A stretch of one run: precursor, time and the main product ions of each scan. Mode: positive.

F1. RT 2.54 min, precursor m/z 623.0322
dominant (above 50% of base peak) at m/z 540.0044,623.0313.
major (20-50%) at m/z 393.9646,477.9860,558.0150.
minor (5-20%) at m/z 289.9314,331.9447,351.9520,353.9466,413.9708,415.9674,455.9825,457.9798,475.9903,541.0070.
trace (below 5%) at m/z 269.9240,287.9358,290.9172,291.9267,329.9478,333.9413,373.9568,395.9609,478.9852.

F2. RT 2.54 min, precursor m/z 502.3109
dominant (above 50% of base peak) at m/z 502.3111.
minor (5-20%) at m/z 442.2874.
trace (below 5%) at m/z 306.1935,343.1530,410.2574,414.2576,443.2886,444.2940,460.2970,472.2945.

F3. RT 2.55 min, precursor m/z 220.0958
dominant (above 50% of base peak) at m/z 115.0268,128.0369,143.0493,220.0959.
major (20-50%) at m/z 92.0193,142.0419.
minor (5-20%) at m/z 129.0407,136.8260,144.0520,202.0590,203.0673,204.0658,205.0714,218.0792.
trace (below 5%) at m/z 65.0055,91.0236,93.0268,116.0317,154.8402,177.8574,192.0681,206.0776,217.0679.

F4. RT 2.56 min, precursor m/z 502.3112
dominant (above 50% of base peak) at m/z 502.3115.
minor (5-20%) at m/z 442.2885.
trace (below 5%) at m/z 306.1923,384.2814,410.2596,411.2675,412.2750,443.2906,460.3012.

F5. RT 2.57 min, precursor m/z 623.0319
dominant (above 50% of base peak) at m/z 540.0044,623.0318.
major (20-50%) at m/z 477.9865,558.0153.
minor (5-20%) at m/z 289.9325,331.9447,351.9512,393.9640,413.9705,415.9672,455.9826,457.9785,475.9904,541.0060.
trace (below 5%) at m/z 329.9486,353.9471,478.9827.

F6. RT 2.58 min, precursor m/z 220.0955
dominant (above 50% of base peak) at m/z 128.0364,143.0492,220.0947.
major (20-50%) at m/z 92.0195,115.0272,142.0417.
minor (5-20%) at m/z 93.0257,116.0312,129.0395,136.8259,144.0529,204.0620,205.0712,217.0710,218.0792.
trace (below 5%) at m/z 155.0353,177.8563,195.8690,202.0609,203.0707.

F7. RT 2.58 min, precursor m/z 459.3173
dominant (above 50% of base peak) at m/z 168.0811,185.1090,323.2230.
major (20-50%) at m/z 136.0514.
minor (5-20%) at m/z 153.0796,169.0844,186.1126,321.2069,324.2260.
trace (below 5%) at m/z 137.0546,291.1956,322.2108.

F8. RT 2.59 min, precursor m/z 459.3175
dominant (above 50% of base peak) at m/z 136.0512,168.0809,185.1090.
major (20-50%) at m/z 323.2228.
minor (5-20%) at m/z 137.0549,153.0796,169.0843,186.1121,321.2073,324.2261.
trace (below 5%) at m/z 322.2098.

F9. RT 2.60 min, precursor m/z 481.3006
dominant (above 50% of base peak) at m/z 481.2997.
major (20-50%) at m/z 178.1025.
minor (5-20%) at m/z 161.0743,238.1283,343.1898,345.2059,416.2734,448.3011.
trace (below 5%) at m/z 95.0554,122.0335,133.0764,135.0558,149.0722,150.1040,160.0903,161.1098,162.0778,179.0878,179.1051,239.1303,344.1927,346.2090,356.2503,417.2769,449.3035,479.2847.

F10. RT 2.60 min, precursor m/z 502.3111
dominant (above 50% of base peak) at m/z 502.3107.
minor (5-20%) at m/z 442.2882.
trace (below 5%) at m/z 306.1927,410.2620,428.2690,443.2915,460.3009,472.2958.

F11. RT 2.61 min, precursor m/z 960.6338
dominant (above 50% of base peak) at m/z 502.3110.
major (20-50%) at m/z 481.2998,503.3143.
minor (5-20%) at m/z 482.3040,504.3168.

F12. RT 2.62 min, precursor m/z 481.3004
dominant (above 50% of base peak) at m/z 481.2998.
minor (5-20%) at m/z 178.1025,343.1900,345.2057.
trace (below 5%) at m/z 122.0338,133.0763,161.0743,179.0871,179.1052,238.1285,344.1931,346.2084,356.2492,416.2740,448.3016,449.3045,479.2847.

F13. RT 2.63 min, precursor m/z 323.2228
dominant (above 50% of base peak) at m/z 136.0512,168.0809.
minor (5-20%) at m/z 137.0550,153.0798,169.0841,185.1087.
trace (below 5%) at m/z 93.0395,108.0530.

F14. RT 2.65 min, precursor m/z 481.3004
dominant (above 50% of base peak) at m/z 481.3000.
minor (5-20%) at m/z 178.1026,343.1906,345.2061.
trace (below 5%) at m/z 122.0338,133.0773,161.0747,179.0883,179.1052,238.1288,239.1312,344.1936,346.2097,356.2494,416.2744,448.3010,478.2911,478.7934,479.2841.

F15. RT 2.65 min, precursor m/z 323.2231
dominant (above 50% of base peak) at m/z 136.0514,168.0810.
minor (5-20%) at m/z 108.0527,137.0557,153.0796,169.0840,185.1086.
trace (below 5%) at m/z 93.0396,95.0557,108.0164,140.0830,150.0686.

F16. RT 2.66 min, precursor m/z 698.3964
dominant (above 50% of base peak) at m/z 164.0857,290.1270.
major (20-50%) at m/z 417.2326.
minor (5-20%) at m/z 99.0149,165.0890,262.1305,291.1306,418.2357.
trace (below 5%) at m/z 224.1484,263.1342,292.1331,544.3362.

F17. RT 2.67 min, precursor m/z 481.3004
dominant (above 50% of base peak) at m/z 481.3001.
minor (5-20%) at m/z 178.1026,343.1901,345.2060.
trace (below 5%) at m/z 122.0333,133.0758,161.0746,179.0873,179.1047,238.1289,344.1939,346.2088,356.2504,416.2734,448.3003,479.2844.

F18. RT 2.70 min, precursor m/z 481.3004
dominant (above 50% of base peak) at m/z 481.3001.
minor (5-20%) at m/z 343.1905,345.2061.
trace (below 5%) at m/z 178.1022,238.1286,344.1933,346.2092,479.2838.

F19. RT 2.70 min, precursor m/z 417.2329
dominant (above 50% of base peak) at m/z 164.0856.
major (20-50%) at m/z 99.0149.
minor (5-20%) at m/z 165.0891,290.1268.
trace (below 5%) at m/z 121.0386,262.1297.

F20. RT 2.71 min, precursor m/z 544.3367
dominant (above 50% of base peak) at m/z 164.0855.
major (20-50%) at m/z 99.0148,290.1266.
minor (5-20%) at m/z 156.0794,165.0888,224.1481,262.1302,291.1298.
trace (below 5%) at m/z 128.0814,225.1517,283.1890,417.2327.

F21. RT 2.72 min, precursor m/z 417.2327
dominant (above 50% of base peak) at m/z 164.0855.
major (20-50%) at m/z 99.0148.
minor (5-20%) at m/z 165.0890,290.1266.
trace (below 5%) at m/z 121.0386,262.1304.

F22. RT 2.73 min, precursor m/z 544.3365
dominant (above 50% of base peak) at m/z 164.0855.
major (20-50%) at m/z 99.0148,290.1267.
minor (5-20%) at m/z 156.0797,165.0888,224.1484,262.1302,291.1296.
trace (below 5%) at m/z 128.0815,225.1513,283.1895,417.2321.

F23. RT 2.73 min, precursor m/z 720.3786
dominant (above 50% of base peak) at m/z 720.3787.
trace (below 5%) at m/z 282.0762,310.0719,312.1111,313.1142,368.6664,369.1685,431.2397,432.2433,556.2566,622.3397,717.3685,717.8699.

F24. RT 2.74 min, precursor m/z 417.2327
dominant (above 50% of base peak) at m/z 164.0856.
major (20-50%) at m/z 99.0149.
minor (5-20%) at m/z 165.0890,290.1267.
trace (below 5%) at m/z 121.0384,262.1302.

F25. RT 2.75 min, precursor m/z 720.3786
dominant (above 50% of base peak) at m/z 720.3787.
trace (below 5%) at m/z 312.1104,313.1138,368.6670,369.1687,431.2400,432.2427,556.2530,622.3399,717.3701,717.8709,718.3714.

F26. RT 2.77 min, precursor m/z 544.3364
dominant (above 50% of base peak) at m/z 164.0856.
major (20-50%) at m/z 99.0150,290.1268.
minor (5-20%) at m/z 156.0798,165.0887,224.1483,262.1308,291.1301.
trace (below 5%) at m/z 128.0815,225.1512,283.1894,417.2329.

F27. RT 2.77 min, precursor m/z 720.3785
dominant (above 50% of base peak) at m/z 720.3785.
trace (below 5%) at m/z 291.1564,312.1105,313.1146,368.6671,369.1684,431.2404,432.2429,556.2549,622.3412,717.3694,717.8696,718.3719.

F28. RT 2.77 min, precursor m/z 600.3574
dominant (above 50% of base peak) at m/z 128.0817,156.0798.
major (20-50%) at m/z 164.0854,283.1902.
minor (5-20%) at m/z 129.0853,157.0833,368.6665,446.2971.
trace (below 5%) at m/z 100.0829,182.1707,224.1487,255.1936,284.1918,301.1807,319.1908,369.1685,447.2998.

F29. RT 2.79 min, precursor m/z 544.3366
dominant (above 50% of base peak) at m/z 164.0857.
major (20-50%) at m/z 99.0148,290.1268.
minor (5-20%) at m/z 156.0799,165.0891,224.1485,262.1299,291.1302.
trace (below 5%) at m/z 128.0820,225.1511,417.2328.

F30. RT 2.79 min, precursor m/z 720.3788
dominant (above 50% of base peak) at m/z 720.3784.
trace (below 5%) at m/z 312.1105,313.1140,368.6659,369.1676,431.2397,432.2437,556.2560,622.3394,717.3694,717.8715,718.3728.

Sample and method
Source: Moorena bouillonii
MS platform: impact HD
Run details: extract: dichloromethane-methanol (2:1); material: cyanobacterial biomass; shrimp association: shrimp; latitude and longitude as deposited: 13.44 N, 144.64 E; setting: Guam
Project: Moorena bouillonii extracts
Tags: Cyanobacterium, Moorena bouillonii
